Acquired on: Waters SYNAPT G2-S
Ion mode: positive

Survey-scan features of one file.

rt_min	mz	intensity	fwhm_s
6.78	425.215	8.5e2	32
6.78	347.183	8.4e2	41
6.78	243.210	6.5e2	29
6.78	391.209	6.4e2	40
6.86	265.179	2.0e3	46
6.86	541.297	1.0e3	37
6.86	537.264	7.2e2	49
6.86	467.225	6.9e2	53
6.86	110.009	4.7e2	33
6.92	651.368	1.6e3	25
6.92	291.156	1.4e3	29
6.92	438.175	8.2e2	29
6.92	493.203	6.8e2	25
6.92	465.244	4.4e2	24
7.00	523.249	2.2e3	20
7.00	455.223	1.9e3	49
7.00	479.225	1.6e3	32
7.00	247.131	1.1e3	40
7.00	303.158	1.1e3	28
7.06	301.153	2.1e3	17
7.06	395.166	2.0e3	20
7.06	517.220	1.0e3	32
7.12	308.207	1.3e3	15
7.12	261.128	6.4e2	20
7.12	481.242	4.9e2	28
7.20	491.259	1.2e3	20
7.20	469.239	1.1e3	25
7.20	523.284	8.6e2	48
7.20	279.231	6.4e2	20
7.20	309.205	6.1e2	33
7.20	249.145	3.7e2	53
7.20	201.955	3.7e2	28
7.26	275.127	1.3e3	28
7.26	141.983	1.1e3	170
7.26	189.090	8.4e2	36
7.26	257.115	8.4e2	53
7.26	383.202	6.6e2	37
7.26	321.203	3.9e2	25
7.33	214.253	2.1e3	25
7.33	513.210	9.0e2	32
7.33	297.184	7.0e2	28
7.33	291.157	5.6e2	40
7.33	415.268	3.5e2	33
7.39	275.160	4.8e2	23
7.39	257.190	2.6e2	36
7.47	552.228	1.9e3	23
7.47	559.250	8.9e2	20
7.47	353.194	4.1e2	28
7.47	156.890	3.8e2	45
7.53	115.964	1.8e3	128
7.53	449.248	1.8e3	20
7.53	537.301	1.1e3	12
7.53	471.249	5.0e2	28
7.53	497.269	4.6e2	32
7.53	505.274	4.1e2	25
7.53	288.921	3.9e2	76
7.53	209.154	3.4e2	25
7.59	323.182	1.2e3	28
7.59	135.044	1.1e3	20
7.59	195.087	4.4e2	28
7.59	221.076	2.9e2	20
7.59	489.282	1.4e2	40
7.67	317.135	8.9e2	23
7.67	292.224	6.1e2	16
7.67	423.234	5.0e2	15
7.67	345.200	4.6e2	28
7.67	218.158	3.7e2	20
7.67	239.087	3.2e2	36
7.67	148.087	2.5e2	63
7.67	210.112	1.9e2	56
7.72	421.218	1.5e3	25
7.72	293.172	1.1e3	21
7.72	429.244	1.8e2	35
7.72	363.250	1.8e2	36
7.80	304.298	1.0e3	16
7.80	311.218	6.3e2	36
7.80	510.260	4.6e2	20
7.80	100.510	4.2e2	68
7.80	466.296	3.2e2	35
7.80	219.173	2.4e2	28
7.80	104.071	2.4e2	31
7.80	339.176	2.0e2	41
7.86	235.167	8.1e2	36
7.86	117.960	7.5e2	166
7.86	488.278	6.0e2	23
7.86	337.198	4.0e2	20
7.86	220.935	3.7e2	56
7.86	221.162	2.7e2	40
7.86	114.090	2.5e2	48
7.94	337.234	8.7e2	40
7.94	293.209	5.8e2	23
7.94	381.224	5.2e2	31
7.94	247.165	3.8e2	56
7.94	278.901	2.7e2	36
7.94	140.992	2.5e2	40
8.00	385.177	1.7e3	41
8.00	255.210	1.2e3	25
8.00	237.146	7.6e2	20
8.00	291.192	5.4e2	80
8.00	268.299	2.9e2	33
